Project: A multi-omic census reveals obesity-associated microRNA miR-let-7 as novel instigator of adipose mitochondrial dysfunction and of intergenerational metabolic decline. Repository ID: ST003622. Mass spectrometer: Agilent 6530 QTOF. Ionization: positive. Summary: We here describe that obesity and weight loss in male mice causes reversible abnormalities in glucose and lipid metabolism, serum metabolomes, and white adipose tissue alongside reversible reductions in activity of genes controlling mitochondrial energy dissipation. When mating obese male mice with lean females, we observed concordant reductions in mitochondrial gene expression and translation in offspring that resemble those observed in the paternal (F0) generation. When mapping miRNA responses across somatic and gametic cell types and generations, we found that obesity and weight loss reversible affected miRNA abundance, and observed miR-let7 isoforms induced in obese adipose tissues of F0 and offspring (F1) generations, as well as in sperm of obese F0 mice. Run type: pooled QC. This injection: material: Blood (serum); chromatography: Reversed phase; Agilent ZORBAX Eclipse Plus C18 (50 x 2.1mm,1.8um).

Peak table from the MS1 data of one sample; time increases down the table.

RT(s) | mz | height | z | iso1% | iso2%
253 | 133.086 | 1.5e3 | - | - | -
253 | 944.547 | 1.2e3 | 1 | 42 | -
253 | 223.988 | 1.2e3 | - | - | -
253 | 177.112 | 9.1e2 | - | - | -
253 | 284.111 | 4.9e3 | - | - | -
253 | 319.199 | 4.6e3 | - | - | -
253 | 340.182 | 3.0e3 | - | - | -
253 | 912.886 | 1.4e3 | - | - | -
253 | 437.212 | 1.1e3 | - | - | -
253 | 575.208 | 3.2e3 | 1 | 33 | -
253 | 972.438 | 2.3e3 | - | - | -
253 | 240.140 | 1.9e3 | - | - | -
253 | 417.179 | 1.6e3 | - | - | -
253 | 842.849 | 1.4e3 | - | - | -
253 | 116.070 | 1.2e3 | - | - | -
253 | 566.886 | 1.2e3 | - | - | -
254 | 847.828 | 4.7e3 | 2 | 75 | -
254 | 560.231 | 3.3e3 | 3 | 90 | -
254 | 424.922 | 1.9e3 | - | - | -
254 | 565.222 | 1.9e3 | - | - | -
254 | 849.324 | 1.5e3 | - | - | -
254 | 810.897 | 1.4e3 | - | - | -
254 | 950.455 | 1.3e3 | - | - | -
254 | 498.253 | 4.9e3 | 1 | 33 | -
254 | 839.836 | 4.3e3 | 2 | 68 | -
254 | 662.308 | 3.9e3 | 2 | 62 | -
254 | 555.568 | 3.5e3 | 3 | 66 | -
254 | 879.441 | 2.7e3 | 1 | 45 | -
254 | 424.668 | 2.7e3 | - | - | -
254 | 831.246 | 2.4e3 | - | - | -
254 | 440.224 | 2.0e3 | - | - | -
254 | 554.904 | 1.7e3 | 3 | 56 | -
254 | 783.781 | 1.6e3 | - | - | -
254 | 833.064 | 1.3e3 | - | - | -
254 | 549.169 | 1.1e3 | 3 | 67 | -
254 | 825.261 | 9.5e2 | - | - | -
254 | 529.170 | 9.2e2 | - | - | -
254 | 834.855 | 8.8e2 | - | - | -
254 | 156.102 | 3.8e3 | - | - | -
254 | 174.112 | 2.7e3 | - | - | -
254 | 206.090 | 1.4e3 | - | - | -
254 | 835.737 | 1.0e3 | 2 | 77 | -
255 | 748.153 | 3.0e3 | 2 | 137 | -
255 | 837.729 | 2.7e3 | - | - | -
255 | 748.893 | 2.5e3 | - | - | -
255 | 621.235 | 2.0e3 | - | - | -
255 | 196.096 | 2.0e3 | - | - | -
255 | 718.326 | 1.8e3 | - | - | -
255 | 841.228 | 1.1e3 | 2 | 81 | -
255 | 175.110 | 1.1e3 | - | - | -
255 | 487.243 | 9.2e2 | - | - | -
255 | 851.349 | 8.3e2 | - | - | -
255 | 748.401 | 4.9e3 | - | - | -
255 | 599.123 | 2.8e3 | - | - | -
255 | 598.721 | 2.3e3 | - | - | -
255 | 656.319 | 2.1e3 | 1 | 37 | -
255 | 486.579 | 1.9e3 | 3 | 82 | -
255 | 997.206 | 1.4e3 | 3 | 154 | -
255 | 245.186 | 1.2e3 | - | - | -
255 | 837.230 | 1.1e3 | - | - | -
255 | 416.935 | 1.1e3 | - | - | -
255 | 735.104 | 8.9e2 | - | - | -
255 | 824.745 | 8.7e2 | - | - | -
255 | 76.040 | 2.2e3 | - | - | -
255 | 735.776 | 1.8e3 | 2 | 72 | -
255 | 740.359 | 1.8e3 | 2 | 89 | -
255 | 569.285 | 1.7e3 | 1 | 52 | -
255 | 377.140 | 1.6e3 | - | - | -
255 | 103.039 | 1.3e3 | - | - | -
255 | 473.270 | 1.3e3 | - | - | -
255 | 320.179 | 9.3e2 | - | - | -
255 | 133.091 | 8.3e2 | - | - | -
256 | 598.925 | 2.1e3 | - | - | -
256 | 849.719 | 1.2e3 | 2 | 83 | -
256 | 300.202 | 1.0e3 | - | - | -
256 | 147.078 | 8.9e2 | - | - | -
256 | 347.130 | 4.7e3 | 1 | 16 | -
256 | 284.147 | 2.6e3 | - | - | -
256 | 597.785 | 2.3e3 | 2 | 68 | -
256 | 311.166 | 1.9e3 | - | - | -
256 | 685.854 | 1.8e3 | 2 | 77 | -
256 | 432.086 | 1.4e3 | - | - | -
256 | 531.872 | 8.7e2 | - | - | -
256 | 838.443 | 5.1e3 | 1 | 47 | -
256 | 312.166 | 3.0e3 | - | - | -
256 | 619.232 | 2.8e3 | - | - | -
256 | 781.335 | 1.7e3 | 2 | 72 | -
256 | 318.120 | 1.5e3 | - | - | -
256 | 620.748 | 1.2e3 | - | - | -
256 | 314.175 | 1.1e3 | - | - | -
257 | 118.086 | 4.9e3 | 1 | 12 | -
257 | 597.258 | 1.8e3 | - | - | -
257 | 263.078 | 1.3e3 | - | - | -
257 | 800.748 | 1.2e3 | - | - | -
257 | 110.011 | 1.2e3 | - | - | -
257 | 195.125 | 9.2e2 | - | - | -
257 | 144.079 | 3.6e3 | - | - | -
257 | 595.572 | 2.9e3 | - | - | -
257 | 178.124 | 1.1e3 | - | - | -
257 | 447.184 | 1.0e3 | - | - | -
